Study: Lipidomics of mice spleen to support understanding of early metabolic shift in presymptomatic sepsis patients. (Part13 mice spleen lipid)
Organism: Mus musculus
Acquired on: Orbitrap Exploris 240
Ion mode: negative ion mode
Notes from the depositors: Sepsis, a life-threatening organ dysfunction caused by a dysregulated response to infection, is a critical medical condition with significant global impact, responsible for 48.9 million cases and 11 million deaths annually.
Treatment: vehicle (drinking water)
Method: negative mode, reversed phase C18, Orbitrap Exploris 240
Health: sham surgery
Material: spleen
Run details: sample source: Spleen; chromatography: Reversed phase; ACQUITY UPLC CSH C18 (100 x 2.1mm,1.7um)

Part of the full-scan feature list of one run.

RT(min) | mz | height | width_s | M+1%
3.15 | 248.960 | 1.1e5 | 7 | -
3.15 | 397.226 | 1.0e5 | 4 | -
3.16 | 700.168 | 3.5e5 | 6 | 33
3.16 | 1470.181 | 1.5e5 | 3 | 80
3.16 | 343.994 | 1.4e5 | 5 | -
3.16 | 1005.499 | 1.4e5 | 4 | 59
3.16 | 706.185 | 1.3e5 | 4 | -
3.16 | 731.065 | 1.3e5 | 5 | -
3.16 | 322.887 | 1.2e5 | 10 | -
3.16 | 310.870 | 1.0e5 | 7 | -
3.17 | 457.298 | 2.7e5 | 7 | -
3.17 | 371.066 | 1.8e5 | 7 | 33
3.18 | 445.275 | 3.8e5 | 6 | 23
3.18 | 541.257 | 2.7e5 | 7 | -
3.18 | 859.459 | 2.6e5 | 5 | 61
3.18 | 857.462 | 2.4e5 | 3 | 65
3.19 | 373.045 | 6.8e5 | 9 | 26
3.19 | 492.195 | 6.7e5 | 8 | 23
3.19 | 299.027 | 1.7e5 | 7 | 26
3.19 | 597.078 | 1.3e5 | 4 | -
3.19 | 207.976 | 1.2e5 | 16 | -
3.19 | 560.182 | 1.1e5 | 4 | -
3.20 | 522.136 | 6.8e5 | 3 | 26
3.20 | 486.159 | 3.0e5 | 4 | 27
3.20 | 221.025 | 2.5e5 | 33 | -
3.20 | 480.171 | 1.9e5 | 4 | -
3.20 | 543.145 | 1.9e5 | 4 | 28
3.20 | 505.172 | 1.9e5 | 3 | 32
3.20 | 516.147 | 1.4e5 | 3 | -
3.20 | 517.277 | 1.2e5 | 3 | -
3.22 | 493.242 | 3.9e5 | 33 | 28
3.22 | 541.148 | 2.5e5 | 4 | -
3.22 | 545.272 | 1.3e5 | 3 | -
3.22 | 709.095 | 1.2e5 | 3 | -
3.22 | 239.949 | 1.1e5 | 32 | -
3.23 | 210.950 | 5.2e5 | 33 | -
3.23 | 512.166 | 1.0e5 | 25 | -
3.24 | 710.050 | 7.0e5 | 3 | 55
3.24 | 674.128 | 6.7e5 | 3 | 61
3.24 | 583.139 | 6.7e5 | 9 | 41
3.24 | 657.137 | 5.9e5 | 4 | 58
3.24 | 256.955 | 4.7e5 | 33 | -
3.24 | 684.059 | 4.2e5 | 3 | 44
3.24 | 463.095 | 1.9e5 | 5 | 44
3.24 | 754.076 | 1.0e5 | 11 | 70
3.24 | 594.122 | 9.8e4 | 5 | -
3.25 | 203.087 | 4.5e5 | 4 | -
3.25 | 737.992 | 4.4e5 | 3 | 64
3.25 | 567.089 | 3.3e5 | 3 | 33
3.25 | 736.997 | 3.2e5 | 3 | -
3.25 | 593.122 | 1.5e5 | 5 | -
3.25 | 294.885 | 1.2e5 | 22 | -
3.26 | 598.131 | 5.3e5 | 4 | 61
3.26 | 607.137 | 4.8e5 | 3 | 55
3.26 | 625.030 | 2.5e5 | 4 | 54
3.26 | 203.074 | 2.4e5 | 4 | -
3.26 | 678.062 | 2.4e5 | 5 | 50
3.26 | 701.085 | 1.6e5 | 4 | -
3.26 | 697.047 | 1.4e5 | 3 | -
3.26 | 626.105 | 1.3e5 | 3 | -
3.26 | 1202.188 | 1.3e5 | 3 | -
3.26 | 861.336 | 1.3e5 | 3 | -
3.26 | 750.042 | 1.1e5 | 5 | -
3.26 | 239.903 | 1.0e5 | 21 | -
3.26 | 956.296 | 1.0e5 | 4 | -
3.27 | 649.130 | 6.7e5 | 4 | -
3.27 | 449.079 | 6.2e5 | 3 | 20
3.27 | 693.034 | 5.5e5 | 4 | -
3.27 | 668.033 | 5.5e5 | 4 | 61
3.27 | 683.006 | 5.2e5 | 3 | 48
3.27 | 1124.187 | 4.9e5 | 3 | 75
3.27 | 720.011 | 4.7e5 | 4 | 58
3.27 | 650.132 | 4.7e5 | 3 | -
3.27 | 694.035 | 4.5e5 | 3 | 54
3.27 | 658.004 | 2.9e5 | 4 | 65
3.27 | 623.109 | 2.4e5 | 5 | 57
3.27 | 695.111 | 2.3e5 | 3 | 41
3.27 | 730.040 | 2.2e5 | 5 | 74
3.27 | 606.141 | 2.0e5 | 3 | -
3.27 | 719.091 | 1.7e5 | 3 | 56
3.27 | 694.109 | 1.6e5 | 3 | -
3.27 | 491.090 | 1.5e5 | 3 | -
3.27 | 618.058 | 1.4e5 | 3 | -
3.27 | 740.012 | 1.4e5 | 3 | -
3.27 | 231.932 | 1.2e5 | 26 | -
3.27 | 201.071 | 1.1e5 | 5 | -
3.28 | 739.017 | 1.7e5 | 2 | -
3.28 | 880.263 | 1.1e5 | 5 | -
3.29 | 736.016 | 2.4e5 | 5 | 56
3.29 | 746.047 | 2.2e5 | 5 | 41
3.29 | 829.132 | 1.1e5 | 3 | -
3.31 | 502.138 | 1.7e5 | 31 | -
3.31 | 504.135 | 1.1e5 | 31 | -
3.32 | 299.002 | 2.2e5 | 31 | -
3.32 | 215.868 | 2.1e5 | 31 | -
3.32 | 731.066 | 1.5e5 | 3 | 66
3.32 | 229.921 | 1.3e5 | 26 | -
3.34 | 935.108 | 1.0e5 | 4 | 81
3.35 | 219.845 | 6.0e5 | 31 | -
3.35 | 221.842 | 3.7e5 | 31 | -
